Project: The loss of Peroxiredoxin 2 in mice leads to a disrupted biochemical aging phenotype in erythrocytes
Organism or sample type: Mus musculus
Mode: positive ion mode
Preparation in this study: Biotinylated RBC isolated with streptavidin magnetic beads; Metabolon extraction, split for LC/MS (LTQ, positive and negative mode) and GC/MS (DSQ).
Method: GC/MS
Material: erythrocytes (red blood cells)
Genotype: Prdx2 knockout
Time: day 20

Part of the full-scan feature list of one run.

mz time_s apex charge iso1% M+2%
213.2 415 5.9e4 - - -
86.3 415 5.8e4 - - -
120.1 415 6.2e4 - - -
194.1 416 6.2e4 - - -
215.2 416 9.1e4 - - -
75.8 416 7.4e4 - - -
221.1 417 1.5e5 1 27 -
76.7 417 1.3e5 - - -
77.4 417 7.6e4 - - -
299.2 417 7.0e4 - - -
251.1 417 6.9e4 - - -
148.3 418 1.2e5 - - -
119.8 418 6.6e4 - - -
119.1 419 6.1e4 - - -
74.3 419 9.6e4 - - -
78.0 420 6.7e4 - - -
206.2 421 9.5e4 - - -
66.3 421 6.5e4 - - -
76.2 422 9.3e4 - - -
172.1 422 1.7e5 - - -
58.2 422 1.7e5 - - -
126.0 422 1.4e5 - - -
100.3 422 8.6e4 - - -
115.1 422 8.1e4 - - -
99.7 422 7.9e4 - - -
117.1 422 1.3e5 1 15 -
69.1 422 1.0e5 - - -
217.2 422 8.9e4 - - -
98.0 422 6.5e4 - - -
101.1 422 6.1e4 - - -
96.1 422 5.9e4 - - -
120.0 422 6.5e4 - - -
71.1 423 5.8e4 - - -
215.2 423 5.9e4 - - -
132.7 423 5.8e4 - - -
146.4 423 7.2e4 - - -
192.3 424 6.8e4 - - -
98.9 425 1.0e5 - - -
55.2 425 5.8e4 - - -
112.1 426 2.5e5 1 16 -
96.2 426 1.1e5 - - -
56.1 426 9.2e4 - - -
96.9 426 6.4e4 - - -
95.8 426 8.6e4 - - -
129.2 426 6.3e4 - - -
291.1 426 1.7e5 - - -
72.0 426 1.4e5 - - -
57.1 426 1.3e5 - - -
292.3 426 1.3e5 - - -
148.1 426 1.1e5 - - -
131.0 426 8.6e4 - - -
320.1 426 7.5e4 - - -
132.0 426 6.4e4 - - -
203.4 426 6.3e4 - - -
202.4 426 5.9e4 - - -
221.2 426 1.6e5 - - -
101.1 426 1.3e5 - - -
100.2 426 1.2e5 - - -
133.1 426 1.1e5 - - -
119.2 426 6.6e4 - - -
118.2 426 6.4e4 - - -
128.2 426 6.0e4 - - -
71.2 426 5.9e4 - - -
59.1 427 7.1e4 - - -
132.6 428 6.8e4 - - -
76.6 429 7.4e4 - - -
95.9 430 1.0e5 - - -
146.0 430 6.0e4 - - -
188.1 430 5.9e4 - - -
188.3 431 7.1e4 - - -
133.1 431 5.9e4 - - -
205.6 432 6.0e4 - - -
206.5 432 1.5e5 - - -
209.1 434 1.1e5 - - -
190.8 434 6.0e4 - - -
96.2 435 1.0e5 - - -
205.9 435 6.1e4 - - -
191.1 436 8.8e4 - - -
208.1 437 1.5e5 - - -
133.0 437 6.6e4 - - -
149.0 438 7.7e4 - - -
219.2 438 5.9e4 - - -
74.1 439 8.6e4 - - -
148.2 439 1.0e5 - - -
269.1 440 5.8e4 - - -
96.1 441 8.3e4 - - -
208.0 441 9.9e4 - - -
299.2 441 5.8e4 - - -
208.4 443 1.1e5 - - -
156.3 443 5.7e4 - - -
193.1 443 6.5e4 - - -
146.7 444 2.1e5 - - -
69.1 444 1.1e5 - - -
67.1 444 8.7e4 - - -
78.0 444 6.1e4 - - -
56.1 444 2.3e5 - - -
96.2 444 1.6e5 - - -
55.0 444 1.4e5 - - -
82.2 444 1.2e5 - - -
68.1 444 1.2e5 - - -
110.2 444 1.1e5 - - -
95.0 444 7.3e4 - - -
98.1 444 7.3e4 - - -
83.0 444 6.8e4 - - -
97.0 444 6.6e4 - - -
81.3 444 6.1e4 - - -
169.2 444 5.8e4 - - -
86.2 444 5.8e4 - - -
124.6 445 1.8e5 - - -
70.1 445 1.6e5 - - -
72.1 445 1.0e5 - - -
76.0 445 8.0e4 - - -
54.1 445 7.5e4 - - -
81.0 445 7.3e4 - - -
58.1 445 7.1e4 - - -
206.1 445 9.1e4 - - -
192.2 446 6.7e4 - - -
190.8 447 8.5e4 - - -
206.6 448 1.4e5 - - -
208.1 449 1.5e5 - - -
146.3 449 5.7e4 - - -
192.2 449 7.7e4 - - -
132.9 450 6.7e4 - - -
72.0 451 5.8e4 - - -
77.0 452 1.4e5 - - -
95.9 452 6.4e4 - - -
209.2 452 1.3e5 - - -
133.1 453 8.8e4 - - -
206.5 453 1.3e5 - - -
299.1 453 6.9e4 - - -
78.1 453 6.5e4 - - -
149.1 454 9.3e4 - - -
76.7 454 8.2e4 - - -
96.2 455 6.4e4 - - -
76.1 455 6.1e4 - - -
208.9 455 7.2e4 - - -
190.7 455 6.4e4 - - -
74.1 456 1.0e5 - - -
191.2 456 7.9e4 - - -
206.3 459 8.6e4 - - -
145.5 459 7.2e4 - - -
209.1 459 7.7e4 - - -
188.2 459 1.1e5 - - -
146.3 459 1.0e5 - - -
146.0 460 1.5e5 - - -
148.1 460 8.2e4 - - -
72.1 460 1.2e5 - - -
66.1 460 5.8e4 - - -
190.8 461 6.8e4 - - -
163.2 462 1.7e5 1 16 -
96.3 463 6.7e4 - - -
133.1 464 6.2e4 - - -
120.1 464 8.5e4 - - -
95.9 464 6.8e4 - - -
341.1 464 8.0e4 - - -
71.1 465 1.7e5 - - -
415.1 465 9.3e4 1 37 27
209.2 465 8.6e4 - - -
70.2 465 6.7e4 - - -
58.2 465 1.7e5 - - -
191.1 465 1.1e5 - - -
327.9 465 1.0e5 1 28 -
327.0 465 1.8e5 - - -
221.1 465 1.2e5 1 9 -
399.1 465 8.8e4 1 15 21
324.9 465 6.6e4 - - -
145.6 465 5.9e4 - - -
343.1 465 5.9e4 - - -
149.2 465 7.4e4 - - -
156.1 466 6.7e4 - - -
146.2 468 1.4e5 - - -
132.9 468 8.4e4 - - -
150.6 468 6.3e4 - - -
151.2 468 1.1e5 - - -
265.2 468 6.0e4 - - -
72.3 469 1.9e5 - - -
96.1 469 7.0e4 - - -
102.8 469 1.1e5 - - -
191.2 469 2.6e5 - - -
104.1 469 1.8e5 - - -
56.2 469 1.8e5 - - -
78.4 469 1.6e5 - - -
189.4 469 1.6e5 - - -
119.0 469 1.4e5 - - -
71.7 469 1.0e5 - - -
76.1 469 9.6e4 - - -
369.4 469 9.5e4 - - -
265.0 469 9.5e4 1 30 -
267.1 469 9.2e4 - - -
188.3 469 9.0e4 - - -
117.1 469 8.5e4 - - -
51.3 469 8.2e4 - - -
84.1 469 7.8e4 - - -
131.1 469 7.6e4 - - -
115.2 469 7.5e4 - - -
69.9 469 7.0e4 - - -
119.7 469 5.9e4 1 17 -
144.4 469 5.8e4 - - -
79.1 470 2.1e5 - - -
55.1 470 1.9e5 - - -
285.1 470 1.5e5 1 32 14
69.0 470 1.2e5 - - -
308.1 470 1.1e5 - - -
89.1 470 1.0e5 - - -
221.1 470 9.8e4 - - -
103.2 470 9.4e4 - - -
132.1 470 8.8e4 - - -
134.2 470 8.3e4 - - -
145.3 470 7.7e4 - - -
106.1 470 7.1e4 - - -
50.5 470 6.3e4 - - -
120.1 470 6.3e4 1 16 -
168.0 470 9.4e4 - - -
114.9 470 8.1e4 - - -
353.2 470 7.8e4 - - -
299.1 470 6.1e4 - - -
206.5 471 1.7e5 - - -
209.1 471 1.0e5 - - -
170.1 471 2.5e5 1 13 5
221.2 472 8.4e4 - - -
233.2 472 7.4e4 - - -
130.7 472 7.1e4 - - -
132.8 472 6.8e4 - - -
133.2 473 1.2e5 - - -
245.1 473 1.0e5 - - -
55.1 473 9.5e4 - - -
71.7 473 7.7e4 - - -
189.2 473 6.4e4 - - -
190.6 473 6.1e4 - - -
208.1 473 1.8e5 - - -
193.1 474 6.9e4 - - -
188.1 476 1.1e5 - - -
72.6 477 1.7e5 - - -
140.2 478 6.8e4 - - -
68.9 479 8.8e4 - - -
206.5 480 1.1e5 - - -
59.2 480 5.8e4 - - -
131.1 481 6.3e4 - - -
55.2 481 5.9e4 - - -
206.5 482 1.4e5 - - -
96.3 482 8.1e4 - - -
76.6 484 7.6e4 - - -
298.1 484 1.4e5 - - -
78.1 484 1.3e5 - - -
193.0 484 1.3e5 - - -
193.8 484 1.1e5 - - -
190.7 484 1.0e5 - - -
59.1 484 8.4e4 - - -
104.1 484 8.1e4 - - -
145.5 484 7.3e4 - - -
299.2 484 7.2e4 - - -
131.1 484 7.2e4 - - -
180.1 484 2.4e5 - - -
194.3 484 2.3e5 - - -
76.1 484 1.5e5 - - -
271.2 484 1.2e5 - - -
132.9 484 1.2e5 - - -
103.1 484 9.3e4 - - -
71.1 484 9.1e4 - - -
91.1 484 8.6e4 - - -
178.2 484 8.4e4 - - -
179.1 484 7.3e4 - - -
192.1 484 7.3e4 - - -
117.1 484 6.1e4 - - -
139.2 484 6.1e4 - - -
124.2 484 5.7e4 - - -
206.4 486 6.1e4 - - -
281.2 486 8.8e4 - - -
95.8 487 7.8e4 - - -
202.2 487 1.0e5 - - -
218.2 487 8.7e4 - - -
233.2 487 1.2e5 - - -
100.2 487 6.0e4 - - -
209.2 487 1.2e5 - - -
76.0 487 6.7e4 - - -
69.1 488 6.8e4 - - -
133.1 489 1.2e5 - - -
96.2 489 8.3e4 - - -
58.1 489 7.5e4 - - -
154.3 489 1.8e5 - - -
71.9 489 1.5e5 - - -
146.3 489 1.3e5 - - -
191.2 489 7.3e4 - - -
131.2 489 6.8e4 - - -
86.2 489 5.7e4 - - -
154.9 489 1.9e5 - - -
59.1 489 1.1e5 - - -
229.5 489 9.8e4 - - -
66.1 489 7.1e4 - - -
55.2 489 6.0e4 - - -
117.1 489 7.3e4 - - -
140.1 490 6.5e4 - - -
205.5 491 7.0e4 - - -
98.1 491 7.5e4 - - -
77.4 491 6.0e4 - - -
78.1 492 6.1e4 - - -
171.2 493 6.0e4 - - -
314.1 493 9.3e4 - - -
100.1 493 6.5e4 - - -
209.3 493 5.9e4 - - -
133.2 494 6.1e4 - - -
146.7 495 1.2e5 - - -
133.1 496 5.8e4 - - -
148.4 496 8.0e4 - - -
96.1 496 6.0e4 - - -
220.8 497 6.4e4 - - -
147.5 497 1.4e5 - - -
221.2 497 1.1e5 1 25 -
206.7 498 1.7e5 - - -
263.3 498 1.2e5 - - -
264.4 498 6.8e4 - - -
191.1 500 8.4e4 - - -
96.1 501 7.6e4 - - -
206.1 501 6.7e4 - - -
206.5 502 1.2e5 - - -
292.2 503 7.1e4 - - -
143.2 503 1.4e5 - - -
329.3 503 9.9e4 - - -
100.1 503 1.7e5 1 15 27
114.2 503 1.3e5 - - -
146.4 503 1.1e5 - - -
314.3 503 8.8e4 - - -
74.1 503 8.5e4 - - -
116.1 503 7.6e4 - - -
171.1 503 7.2e4 - - -
130.0 503 5.7e4 - - -
281.2 503 8.1e4 - - -
72.4 504 1.6e5 - - -
208.4 504 1.2e5 - - -
69.0 504 7.4e4 - - -
299.2 505 7.2e4 - - -
72.6 505 1.9e5 - - -
206.3 506 1.0e5 - - -
148.1 506 7.7e4 - - -
146.8 508 1.7e5 - - -
191.1 508 6.7e4 - - -
206.2 508 6.9e4 - - -
260.3 509 1.1e5 - - -
96.3 509 6.1e4 - - -
76.1 509 7.3e4 - - -
154.3 510 1.2e5 - - -
96.0 510 9.5e4 - - -
133.1 510 6.9e4 - - -
148.2 511 7.0e4 - - -
214.4 511 9.0e4 - - -
299.3 511 7.9e4 - - -
298.9 512 6.9e4 - - -
192.2 512 6.5e4 - - -
281.2 512 8.8e4 - - -
206.5 513 1.2e5 - - -
69.1 513 6.8e4 - - -
205.9 513 6.1e4 - - -
72.3 514 8.3e4 - - -
148.2 514 6.0e4 - - -
83.8 515 6.0e4 - - -
191.0 516 7.1e4 - - -
76.1 516 8.3e4 - - -
149.1 517 6.2e4 - - -
209.1 517 9.1e4 - - -
206.4 517 1.1e5 - - -
299.4 518 5.8e4 - - -
133.1 519 6.7e4 - - -
96.1 519 7.9e4 - - -
217.3 520 7.2e4 - - -
315.2 520 6.3e4 - - -
299.1 520 2.6e5 1 29 -
217.0 520 1.7e5 1 24 14
368.8 520 1.7e5 - - -
370.2 520 1.0e5 1 10 -
133.0 520 9.7e4 1 17 -
225.2 520 9.2e4 - - -
72.1 520 8.8e4 - - -
210.2 520 8.2e4 - - -
369.3 520 1.9e5 - - -
208.1 520 1.6e5 - - -
148.2 520 8.6e4 - - -
96.1 521 6.2e4 - - -
191.2 521 5.8e4 - - -
211.2 521 1.0e5 - - -
211.1 521 2.4e5 - - -
283.2 521 9.2e4 - - -
96.0 522 6.7e4 - - -
69.1 524 6.6e4 - - -
57.2 525 5.7e4 - - -
355.1 525 7.9e4 - - -
282.2 525 5.7e4 - - -
221.1 526 7.6e4 - - -
193.2 526 5.8e4 - - -
281.2 526 1.2e5 - - -
74.6 527 1.3e5 - - -
143.2 527 1.1e5 - - -
70.1 528 1.9e5 - - -
148.1 528 8.4e4 - - -
102.2 528 8.3e4 - - -
204.3 528 7.2e4 - - -
76.1 528 6.7e4 - - -
146.5 528 1.3e5 - - -
74.1 528 1.2e5 - - -
59.1 528 7.3e4 - - -
144.2 528 6.2e4 - - -
